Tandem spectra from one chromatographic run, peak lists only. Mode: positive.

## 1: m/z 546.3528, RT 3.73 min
```
144.0936 = 13
156.0776 = 20
202.0512 = 12
325.0285 = 15
325.1610 = 11
354.9753 = 11
398.9118 = 11
435.1486 = 12
449.3297 = 13
478.5683 = 12
494.0069 = 13
511.3563 = 12
528.3448 = 17
546.3453 = 100
```

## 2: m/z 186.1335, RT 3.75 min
```
79.0184 = 9
84.9602 = 14
85.0806 = 9
89.0450 = 11
97.0310 = 9
118.9470 = 8
127.0937 = 9
134.0136 = 8
135.9448 = 8
163.1140 = 100
165.0236 = 9
169.0160 = 8
180.0120 = 8
182.1235 = 11
```

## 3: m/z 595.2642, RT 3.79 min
```
165.0552 = 7
166.0847 = 11
291.1719 = 10
343.1655 = 91
344.0996 = 8
344.1296 = 7
344.1698 = 63
345.1729 = 8
420.0290 = 7
467.2373 = 9
470.1786 = 28
471.1864 = 6
592.3240 = 100
593.3252 = 25
```

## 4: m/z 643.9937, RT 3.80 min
```
150.1346 = 52
193.2332 = 63
242.0812 = 73
273.9088 = 52
355.1012 = 71
393.2105 = 63
488.3088 = 71
517.1313 = 57
529.0944 = 52
546.2423 = 59
579.2453 = 52
591.3604 = 75
622.0321 = 100
641.5053 = 91
```

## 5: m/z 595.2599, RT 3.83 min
```
164.0718 = 16
170.0768 = 9
180.1019 = 10
284.1250 = 9
305.0996 = 10
343.1644 = 78
344.1691 = 100
345.1749 = 21
352.0944 = 8
383.6790 = 9
452.1685 = 15
470.1804 = 15
592.3159 = 92
593.3277 = 18
```

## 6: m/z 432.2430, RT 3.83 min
```
83.0472 = 10
83.0854 = 10
147.1194 = 9
189.1165 = 10
208.0019 = 10
251.1418 = 10
268.0999 = 12
381.8065 = 9
399.2090 = 12
414.2314 = 12
415.3300 = 9
427.1416 = 11
427.6700 = 10
432.2408 = 100
```

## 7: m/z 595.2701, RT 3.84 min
```
121.0997 = 8
225.1388 = 13
270.1339 = 9
279.0917 = 8
343.1642 = 89
344.1661 = 100
344.3425 = 8
345.1781 = 20
454.4884 = 9
467.2479 = 15
470.1953 = 10
509.8672 = 8
592.3192 = 71
593.3320 = 10
```

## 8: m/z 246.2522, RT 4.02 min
```
85.0622 = 36
106.0856 = 100
124.0868 = 25
160.0013 = 45
197.0830 = 51
203.1310 = 38
212.9900 = 43
214.0980 = 39
227.1094 = 23
228.2237 = 35
235.0166 = 43
239.1811 = 29
```

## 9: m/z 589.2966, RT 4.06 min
```
164.0723 = 6
343.1652 = 100
344.1675 = 23
346.1948 = 11
405.2082 = 8
421.2310 = 7
462.2057 = 9
463.2048 = 8
464.2224 = 16
465.2266 = 17
466.2341 = 16
467.2337 = 6
587.2739 = 8
589.3013 = 33
```

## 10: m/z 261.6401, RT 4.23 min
```
157.0753 = 8
177.0462 = 8
192.1038 = 8
199.1026 = 8
200.1115 = 22
203.1174 = 14
214.1086 = 11
222.1014 = 9
223.0976 = 8
223.1195 = 22
232.1246 = 28
241.1260 = 100
241.2671 = 9
250.1329 = 32
```

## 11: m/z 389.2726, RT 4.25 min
```
133.1004 = 20
147.1188 = 12
193.1216 = 18
197.1294 = 13
239.1432 = 16
243.1349 = 19
245.1545 = 21
271.1736 = 12
297.1815 = 15
335.2351 = 19
353.2486 = 52
354.2565 = 35
371.2640 = 60
389.2691 = 100
```

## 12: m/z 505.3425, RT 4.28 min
```
126.0236 = 6
170.9403 = 6
196.9390 = 7
230.0164 = 7
253.0254 = 8
264.9502 = 7
285.1000 = 7
348.9419 = 11
362.0252 = 8
431.7060 = 6
435.1891 = 7
438.8651 = 7
443.1800 = 6
505.3380 = 100
```

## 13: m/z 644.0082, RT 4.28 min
```
204.0783 = 10
230.9528 = 9
252.1161 = 10
279.0670 = 10
286.0689 = 10
300.1563 = 12
341.9651 = 10
351.9482 = 9
368.1094 = 10
400.9684 = 9
467.2051 = 14
564.3917 = 11
571.1401 = 11
644.0120 = 100
```

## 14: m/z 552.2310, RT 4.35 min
```
136.9238 = 12
272.9955 = 14
413.2336 = 56
414.2321 = 16
431.2498 = 32
432.2497 = 13
493.1957 = 23
494.1927 = 16
495.2053 = 13
511.2105 = 49
512.2108 = 18
529.2129 = 100
530.2151 = 39
531.2207 = 16
```

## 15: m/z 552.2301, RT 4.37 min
```
395.2276 = 19
396.2311 = 13
413.2364 = 70
414.2419 = 15
431.2430 = 11
449.2548 = 7
493.1926 = 24
511.2002 = 25
512.2162 = 8
513.2038 = 7
529.2125 = 100
530.2188 = 27
531.2169 = 19
547.2291 = 7
```

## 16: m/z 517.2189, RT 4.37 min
```
120.0791 = 10
131.0843 = 10
139.0385 = 10
142.9374 = 100
162.1140 = 20
177.0962 = 10
303.1397 = 11
306.1443 = 11
351.2039 = 10
455.1400 = 13
484.7276 = 13
486.0101 = 15
500.2027 = 11
517.2176 = 38
```

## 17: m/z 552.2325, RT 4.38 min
```
175.1471 = 6
395.2279 = 18
413.2327 = 44
414.2374 = 16
431.2480 = 34
432.2610 = 13
493.1898 = 22
494.1992 = 6
500.7869 = 5
511.1983 = 33
512.2034 = 14
529.2155 = 100
530.2195 = 22
531.2106 = 7
```

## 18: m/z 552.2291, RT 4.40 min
```
395.2242 = 9
396.2299 = 8
413.2362 = 26
414.2467 = 10
431.2474 = 18
432.2481 = 6
449.2538 = 6
493.1895 = 8
494.1953 = 6
511.2032 = 28
512.2089 = 7
529.2147 = 100
530.2161 = 33
531.2186 = 8
```

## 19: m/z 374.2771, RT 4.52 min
```
145.0999 = 7
159.1171 = 6
185.1328 = 5
199.1474 = 9
213.1633 = 5
227.1821 = 5
239.1803 = 14
245.1535 = 8
254.2022 = 7
273.1872 = 5
337.2545 = 5
355.2632 = 100
356.2681 = 32
374.2767 = 11
```

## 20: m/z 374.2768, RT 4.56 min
```
145.1018 = 7
159.1156 = 6
185.1333 = 4
199.1501 = 5
213.1642 = 6
227.1810 = 4
239.1812 = 9
245.1521 = 6
254.2031 = 5
273.1853 = 4
337.2519 = 6
355.2638 = 100
356.2670 = 28
374.2789 = 9
```

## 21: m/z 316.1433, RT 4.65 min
```
98.0582 = 9
119.0815 = 10
125.0746 = 11
149.0588 = 64
166.0727 = 14
180.1025 = 100
181.1010 = 13
213.1407 = 9
222.0433 = 36
240.0543 = 47
246.1606 = 14
266.1002 = 10
301.1615 = 12
303.1679 = 36
```

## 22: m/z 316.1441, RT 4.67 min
```
124.0767 = 22
149.0605 = 31
150.0649 = 14
166.0885 = 34
180.1010 = 100
181.1054 = 21
183.1069 = 9
196.0669 = 15
204.0332 = 10
222.0406 = 13
240.0534 = 47
258.0634 = 26
303.1744 = 52
304.1695 = 12
```

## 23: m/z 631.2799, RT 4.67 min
```
240.0539 = 10
272.0818 = 8
303.1685 = 13
324.1383 = 8
329.1155 = 9
341.1181 = 10
345.1135 = 13
347.1263 = 16
348.1373 = 8
365.1357 = 24
400.1259 = 11
508.2130 = 10
629.2597 = 25
631.2798 = 100
```

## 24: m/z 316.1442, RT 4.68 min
```
120.0803 = 11
124.0770 = 13
149.0384 = 9
149.0608 = 26
180.1010 = 100
181.0757 = 9
196.0659 = 8
240.0520 = 16
255.1607 = 8
258.0617 = 15
258.9742 = 8
274.1518 = 7
301.1571 = 11
303.1748 = 31
```

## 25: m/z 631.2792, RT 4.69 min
```
180.0967 = 12
224.0625 = 19
254.0700 = 18
316.1400 = 19
347.0964 = 17
347.1247 = 88
365.1382 = 49
377.1459 = 15
378.1284 = 13
411.1835 = 12
431.2438 = 17
508.2129 = 27
629.2604 = 14
631.2830 = 100
```

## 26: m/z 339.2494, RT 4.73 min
```
99.0797 = 8
99.9788 = 7
124.0774 = 11
166.0849 = 8
187.1493 = 8
196.0619 = 11
212.0971 = 7
288.7940 = 6
295.0141 = 8
315.1313 = 14
321.2053 = 9
337.1040 = 100
337.2498 = 8
339.2467 = 78
```

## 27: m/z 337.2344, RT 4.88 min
```
149.1344 = 8
175.1164 = 9
188.9494 = 11
219.0201 = 10
233.1033 = 10
240.1272 = 10
261.0966 = 10
264.8809 = 9
275.0512 = 13
299.1395 = 9
319.9401 = 8
320.1606 = 8
335.1862 = 8
337.2313 = 100
```

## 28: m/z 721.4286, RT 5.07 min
```
101.0593 = 4
135.0040 = 6
299.1454 = 13
437.1945 = 100
438.1945 = 19
439.1813 = 7
439.2259 = 5
559.2904 = 6
583.2377 = 4
648.6760 = 5
650.2443 = 5
656.7250 = 5
682.2938 = 5
711.6061 = 5
```

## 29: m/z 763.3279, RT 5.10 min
```
211.1314 = 9
225.1027 = 10
239.1205 = 10
241.1294 = 11
299.0946 = 11
299.1382 = 100
300.1442 = 30
303.1743 = 7
475.1737 = 78
476.1714 = 24
477.1629 = 11
486.5017 = 6
741.0452 = 8
761.3089 = 8
```

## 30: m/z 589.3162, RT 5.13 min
```
144.0715 = 10
164.0731 = 11
165.0902 = 10
180.1055 = 10
204.9350 = 14
254.1414 = 14
255.0882 = 12
288.8667 = 10
340.9427 = 12
343.1682 = 100
464.2404 = 12
542.2968 = 10
552.0314 = 14
561.4990 = 15
```

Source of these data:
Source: Homo sapiens
Acquired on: impact
Study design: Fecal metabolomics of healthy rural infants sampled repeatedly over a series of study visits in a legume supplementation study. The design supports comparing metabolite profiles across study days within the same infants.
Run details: time: day 18; extract: ethanol-water (9:1); method: C18 reverse phase, ESI positive, Maxis Impact HD; clinical group: healthy; material: feces
Study: Malawi Legume Study
Keywords: Stool, metabolomics
